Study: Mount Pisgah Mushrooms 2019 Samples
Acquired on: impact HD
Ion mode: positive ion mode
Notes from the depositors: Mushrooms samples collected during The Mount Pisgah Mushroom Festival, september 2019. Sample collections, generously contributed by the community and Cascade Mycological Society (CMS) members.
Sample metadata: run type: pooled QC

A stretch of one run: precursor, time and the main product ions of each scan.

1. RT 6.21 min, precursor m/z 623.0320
m/z: 289.9281; 331.9433; 351.9470; 373.9570; 393.9609; 413.9696; 415.9684; 455.9807; 457.9773; 475.9909; 477.9849; 478.9774; 540.0043; 541.0062; 558.0146; 623.0327
Relative intensity: 4; 7; 9; 4; 13; 8; 10; 15; 5; 15; 23; 5; 75; 6; 25; 100

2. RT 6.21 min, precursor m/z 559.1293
m/z: 136.9686; 171.0868; 176.0436; 184.9559; 186.0889; 225.0309; 251.1076; 284.9985; 299.0453; 300.0555; 357.0597; 367.2367; 437.3451; 497.3253; 497.3908; 498.3965; 499.4040; 557.2894; 557.4130; 559.1302
Relative intensity: 1; 1; 1; 1; 1; 2; 1; 1; 1; 1; 1; 1; 1; 1; 16; 7; 1; 1; 5; 100

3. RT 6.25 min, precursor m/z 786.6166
m/z: 86.0664; 123.0937; 124.9768; 147.0947; 163.1288; 164.0564; 184.0518; 184.8736; 185.0556; 236.1335; 263.2210; 337.2619; 350.2563; 437.1932; 455.0402; 599.5039; 600.5071; 601.5126; 603.5291; 695.5264; 696.5256; 699.5560; 700.5554; 712.5829; 783.4700; 783.5972; 784.5955; 786.6230
Relative intensity: 2; 3; 2; 4; 2; 2; 100; 2; 5; 3; 2; 2; 3; 4; 2; 34; 18; 4; 4; 7; 6; 13; 9; 3; 2; 8; 4; 11

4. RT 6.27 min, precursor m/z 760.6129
m/z: 123.0915; 163.9829; 184.0527; 236.1329; 239.2065; 263.2221; 350.2711; 437.1850; 465.2928; 480.3640; 498.3776; 499.3802; 500.3828; 502.4083; 503.4084; 575.5014; 576.5094; 599.5045; 600.5060; 601.5110; 671.5231; 672.5270; 672.5645; 685.5480; 740.5321; 758.5459; 758.5956; 760.6113
Relative intensity: 5; 7; 25; 17; 5; 7; 5; 10; 6; 11; 35; 17; 5; 21; 5; 24; 13; 32; 14; 5; 20; 5; 4; 4; 4; 5; 13; 100

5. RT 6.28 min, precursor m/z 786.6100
m/z: 81.0388; 83.0560; 124.9746; 133.0756; 184.0522; 185.0533; 186.0586; 207.9812; 263.2204; 264.2216; 337.2622; 338.2629; 350.2563; 437.2063; 599.5036; 600.5038; 601.5233; 685.5114; 695.5317; 696.5314; 697.5373; 699.5591; 700.5572; 701.5664; 782.6052; 783.5827; 784.6169; 786.6159
Relative intensity: 2; 2; 3; 2; 100; 8; 3; 3; 7; 2; 6; 2; 5; 2; 49; 19; 5; 3; 3; 6; 3; 11; 6; 3; 2; 4; 3; 14

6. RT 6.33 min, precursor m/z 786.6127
m/z: 81.0401; 86.0647; 123.0898; 124.9724; 161.1100; 163.1221; 184.0523; 185.0566; 263.2202; 264.2260; 336.1056; 337.2627; 338.2651; 350.2594; 351.2639; 474.3763; 599.4998; 600.5052; 601.5162; 603.5406; 696.5381; 699.5537; 700.5576; 712.5813; 783.6040; 784.5956; 786.6146
Relative intensity: 2; 2; 2; 2; 3; 2; 100; 3; 10; 3; 2; 5; 2; 4; 3; 2; 56; 21; 7; 2; 3; 10; 10; 2; 4; 4; 10

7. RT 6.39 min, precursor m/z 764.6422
m/z: 134.9767; 162.0884; 184.0522; 201.0243; 211.0735; 236.1336; 277.2041; 293.1978; 313.2622; 319.1057; 320.2461; 332.1538; 437.1904; 480.3557; 498.3729; 499.3793; 500.3895; 502.4051; 503.4207; 513.3964; 575.5162; 576.5049; 577.5020; 578.5295; 751.5996; 761.6125; 762.6363; 764.6416
Relative intensity: 4; 4; 9; 5; 4; 11; 5; 5; 4; 4; 4; 4; 5; 4; 14; 8; 7; 34; 7; 4; 4; 15; 5; 4; 5; 27; 15; 100

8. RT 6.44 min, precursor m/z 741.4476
m/z: 105.0421; 133.0731; 142.9232; 176.0430; 184.0505; 211.0774; 381.2870; 461.1968; 462.2055; 474.3654; 475.3776; 476.3766; 479.2130; 599.5025; 600.5092; 601.5089; 622.0383; 657.5058; 738.6143; 739.4912; 741.4470
Relative intensity: 6; 5; 7; 6; 7; 5; 5; 32; 8; 5; 7; 4; 5; 24; 4; 5; 14; 19; 14; 5; 100

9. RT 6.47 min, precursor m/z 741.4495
m/z: 105.0437; 106.0444; 124.9109; 142.9242; 176.0439; 184.0527; 263.2184; 336.9654; 461.1975; 462.2031; 463.2090; 474.3793; 599.5027; 600.5057; 622.0227; 657.5095; 658.5179; 738.6279; 741.4468
Relative intensity: 9; 5; 15; 5; 9; 5; 7; 4; 36; 8; 5; 5; 13; 6; 11; 17; 4; 6; 100

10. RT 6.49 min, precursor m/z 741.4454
m/z: 132.0759; 142.9239; 171.0763; 176.0476; 296.2315; 381.2932; 385.2289; 461.1991; 462.2021; 500.3755; 599.5016; 600.5022; 601.5059; 622.0322; 657.5121; 658.5175; 670.5433; 737.6168; 738.6260; 741.4469
Relative intensity: 4; 6; 4; 4; 4; 4; 6; 51; 14; 5; 21; 10; 5; 14; 12; 5; 5; 6; 5; 100

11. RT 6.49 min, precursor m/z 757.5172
m/z: 95.0569; 119.0579; 137.1066; 147.0966; 154.9846; 175.1303; 184.0528; 245.2080; 263.2235; 300.1014; 337.2632; 339.2744; 498.3839; 574.4901; 575.5045; 576.5053; 599.5047; 600.5043; 601.5132; 671.5272; 673.5355
Relative intensity: 8; 4; 9; 5; 4; 4; 14; 6; 19; 4; 11; 4; 8; 5; 24; 10; 100; 54; 8; 7; 6

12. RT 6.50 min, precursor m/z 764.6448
m/z: 184.0508; 221.0980; 236.1307; 296.1721; 365.0917; 437.1884; 484.4037; 498.3770; 500.3894; 502.3979; 503.4164; 513.3776; 575.4977; 576.5129; 761.6193; 762.5461; 762.6194; 764.6447
Relative intensity: 7; 4; 19; 4; 5; 6; 5; 19; 5; 18; 10; 5; 6; 11; 9; 7; 10; 100

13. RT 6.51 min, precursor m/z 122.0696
m/z: 77.0073; 78.0016; 79.0228; 80.0200; 95.0197; 103.0252; 104.0298; 105.0167; 105.0413; 106.0189; 106.0467
Relative intensity: 70; 16; 44; 11; 35; 100; 8; 50; 80; 10; 6

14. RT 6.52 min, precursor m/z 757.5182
m/z: 81.0381; 116.0277; 121.0732; 123.0894; 147.0902; 154.9889; 161.1140; 162.0281; 175.1273; 176.0435; 184.0511; 245.2061; 263.2201; 337.2614; 350.2458; 351.1589; 351.2450; 431.1559; 480.3634; 498.3743; 575.5011; 576.5046; 577.5152; 599.5002; 600.5104; 601.5164; 671.5237; 672.5381
Relative intensity: 4; 4; 5; 6; 6; 8; 4; 7; 6; 4; 15; 7; 15; 9; 6; 4; 4; 7; 4; 6; 30; 11; 6; 100; 31; 16; 17; 5

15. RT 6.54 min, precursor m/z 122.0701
m/z: 77.0075; 78.0061; 79.0215; 80.0166; 81.0043; 95.0192; 96.0188; 103.0252; 104.0299; 105.0171; 105.0416; 106.0431
Relative intensity: 57; 6; 23; 8; 5; 29; 7; 57; 22; 48; 100; 9

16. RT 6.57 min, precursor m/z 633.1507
m/z: 123.0547; 176.0482; 184.9577; 223.0468; 225.0478; 227.0194; 293.1959; 301.0435; 357.0572; 631.4594; 633.1501
Relative intensity: 1; 2; 2; 2; 1; 1; 2; 2; 2; 2; 100

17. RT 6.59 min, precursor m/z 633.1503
m/z: 133.9933; 223.0430; 284.9973; 286.9964; 300.0530; 301.0414; 355.0591; 356.0557; 357.0567; 358.0580; 360.0508; 630.4908; 631.1318; 631.4627; 633.1501
Relative intensity: 1; 1; 1; 1; 1; 1; 1; 1; 2; 1; 1; 1; 1; 1; 100

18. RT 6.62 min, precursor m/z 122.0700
m/z: 77.0073; 78.0059; 79.0220; 80.0185; 95.0209; 103.0255; 104.0289; 105.0160; 105.0413; 106.0454; 107.0320
Relative intensity: 53; 5; 26; 6; 25; 52; 6; 44; 100; 13; 5

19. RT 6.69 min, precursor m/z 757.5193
m/z: 105.0406; 109.0740; 147.0933; 161.1059; 163.1261; 177.1404; 184.0513; 209.0589; 219.0524; 263.2224; 264.2229; 337.2651; 367.1716; 477.1894; 498.3886; 573.4811; 575.4987; 576.5023; 599.5024; 600.5028; 601.5067; 671.5247; 672.5284; 754.5005
Relative intensity: 4; 7; 4; 3; 5; 3; 7; 3; 3; 13; 3; 7; 4; 3; 3; 9; 11; 5; 100; 35; 10; 7; 5; 3

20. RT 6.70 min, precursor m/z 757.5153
m/z: 95.0551; 109.0728; 123.0554; 123.0931; 137.1063; 154.9843; 161.1114; 175.1276; 176.0453; 184.0521; 233.1053; 245.2067; 263.2203; 337.2615; 338.2704; 379.0542; 573.4978; 575.5066; 576.5148; 599.5010; 600.5060; 601.5077; 602.5020; 671.5143; 673.5429; 755.4294; 755.4872
Relative intensity: 6; 10; 3; 3; 3; 5; 6; 4; 3; 10; 3; 7; 13; 14; 3; 3; 3; 22; 5; 100; 47; 17; 5; 5; 4; 6; 4

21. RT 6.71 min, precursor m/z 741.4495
m/z: 123.0132; 142.9248; 181.0651; 184.0519; 266.8583; 293.1999; 334.2102; 337.2687; 359.2024; 378.2677; 437.1855; 461.1994; 462.1993; 465.1720; 561.4788; 585.4972; 599.5044; 600.5185; 602.5247; 622.0333; 623.0288; 657.5054; 658.5114; 670.5552; 694.3831; 738.6187; 739.4219; 741.4475
Relative intensity: 4; 10; 5; 18; 4; 5; 4; 6; 4; 4; 4; 37; 5; 4; 5; 4; 19; 4; 5; 29; 6; 23; 10; 4; 5; 11; 4; 100

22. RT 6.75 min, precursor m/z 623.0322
m/z: 269.9237; 290.9130; 331.9430; 351.9509; 373.9564; 393.9619; 395.9576; 413.9698; 415.9617; 455.9827; 457.9757; 475.9890; 477.9842; 478.9828; 540.0029; 541.0043; 558.0139; 623.0317
Relative intensity: 4; 4; 10; 6; 4; 18; 5; 12; 11; 15; 7; 16; 32; 5; 92; 8; 26; 100

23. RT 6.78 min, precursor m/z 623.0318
m/z: 289.9291; 331.9412; 351.9541; 373.9540; 393.9616; 395.9615; 413.9707; 415.9641; 455.9826; 457.9830; 475.9890; 477.9861; 540.0029; 541.0066; 558.0148; 559.0163; 623.0293
Relative intensity: 5; 9; 4; 7; 16; 4; 12; 10; 17; 5; 14; 30; 83; 15; 25; 4; 100

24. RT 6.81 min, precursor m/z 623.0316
m/z: 290.9149; 331.9439; 351.9514; 393.9622; 395.9573; 413.9691; 415.9636; 455.9828; 457.9798; 475.9886; 477.9849; 540.0021; 541.0076; 558.0141; 623.0311
Relative intensity: 4; 10; 4; 14; 7; 12; 10; 13; 7; 21; 36; 96; 11; 27; 100

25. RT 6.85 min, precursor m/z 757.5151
m/z: 79.0249; 81.0364; 95.0573; 109.0741; 123.0911; 133.0767; 137.1057; 154.9906; 161.1094; 175.1302; 184.0535; 247.2265; 263.2196; 264.2316; 319.2514; 323.1317; 337.2594; 365.0922; 437.1971; 473.1581; 573.4751; 575.5021; 576.4990; 599.5020; 600.5029; 601.5138; 602.5069; 671.5151
Relative intensity: 5; 4; 4; 10; 4; 3; 10; 6; 8; 5; 8; 3; 17; 3; 4; 3; 6; 4; 3; 4; 4; 22; 4; 100; 46; 14; 4; 4

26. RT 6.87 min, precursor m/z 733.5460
m/z: 86.0764; 88.0822; 163.0947; 184.0546; 313.2671; 336.1091; 375.2054; 437.1794; 441.2695; 474.3702; 498.3876; 575.4996; 576.5082; 730.4902; 730.5963; 731.5078; 733.5462
Relative intensity: 4; 4; 6; 5; 5; 4; 4; 5; 5; 16; 9; 12; 7; 4; 5; 7; 100

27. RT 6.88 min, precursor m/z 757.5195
m/z: 81.0418; 88.0841; 95.0542; 121.0741; 123.0905; 137.1071; 166.1449; 175.1256; 176.0472; 184.0525; 191.0058; 245.2084; 263.2210; 319.2505; 337.2642; 365.0934; 419.2840; 498.3683; 575.5015; 576.5096; 577.5057; 599.5018; 600.5030; 601.5145; 671.5237; 755.6790; 757.5110
Relative intensity: 4; 4; 6; 4; 9; 5; 4; 4; 4; 11; 3; 5; 20; 5; 11; 4; 4; 5; 7; 4; 4; 100; 39; 14; 5; 4; 3

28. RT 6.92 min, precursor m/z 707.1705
m/z: 205.0485; 223.0439; 225.1230; 249.2312; 260.8009; 277.2006; 300.0537; 356.0590; 365.0930; 395.1905; 551.3232; 613.4794; 622.0333; 704.4028; 705.4900; 707.1694
Relative intensity: 1; 1; 1; 1; 1; 1; 1; 1; 1; 1; 1; 1; 4; 1; 2; 100

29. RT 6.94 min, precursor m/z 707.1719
m/z: 175.0352; 176.0437; 181.0623; 197.0574; 223.0750; 277.2047; 284.9970; 299.0470; 301.0491; 355.0613; 356.0594; 358.9844; 359.0359; 361.0216; 365.1006; 431.0771; 437.2075; 457.2185; 474.3507; 622.0324; 623.0378; 644.0127; 674.3486; 704.3666; 705.5086; 707.1711
Relative intensity: 1; 2; 1; 1; 1; 1; 1; 1; 1; 1; 2; 1; 1; 1; 1; 1; 1; 1; 1; 4; 1; 1; 1; 1; 2; 100

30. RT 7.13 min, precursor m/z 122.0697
m/z: 77.0070; 78.0112; 79.0218; 95.0194; 103.0254; 104.0292; 105.0161; 105.0413; 106.0437
Relative intensity: 52; 8; 23; 13; 57; 9; 47; 100; 16
